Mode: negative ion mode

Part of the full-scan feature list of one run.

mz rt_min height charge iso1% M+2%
1135.664 25.65 2.1e3 - - -
1314.603 25.68 6.1e3 - - -
1316.608 25.68 1.7e3 - - -
719.196 25.68 1.1e3 - - -
1315.606 25.80 4.1e3 - - -
679.800 25.80 2.9e3 - - -
367.104 25.80 1.0e3 - - -
577.252 25.84 5.3e3 1 36 -
393.177 25.84 2.3e3 1 25 -
406.062 25.84 1.2e3 - - -
1320.661 25.84 1.1e3 - - -
329.125 25.89 1.2e3 - - -
356.935 25.94 2.4e3 - - -
224.763 25.94 1.1e3 - - -
207.060 26.01 5.2e3 - - -
742.117 26.05 2.1e3 - - -
825.153 26.08 1.3e4 1 26 -
185.299 26.08 1.1e4 - - -
939.139 26.08 8.7e3 1 37 -
945.156 26.08 4.4e3 - - -
1148.702 26.08 3.3e3 - - -
740.995 26.08 2.7e3 - - -
740.889 26.08 2.2e3 2 79 -
755.173 26.08 1.5e3 - - -
845.157 26.11 1.5e4 1 30 61
1213.390 26.11 1.4e4 1 58 -
1123.286 26.11 1.1e4 2 115 -
427.595 26.11 1.1e4 2 37 -
763.174 26.11 1.1e4 1 41 -
804.188 26.11 1.0e4 1 33 -
160.957 26.11 8.1e3 - - -
983.147 26.11 8.0e3 1 54 82
839.161 26.11 7.5e3 1 38 -
840.109 26.11 7.4e3 1 78 -
799.152 26.11 6.4e3 - - -
285.066 26.11 5.4e3 - - -
404.592 26.11 5.2e3 - - -
831.164 26.11 4.9e3 - - -
877.335 26.11 4.9e3 - - -
1099.687 26.11 4.1e3 - - -
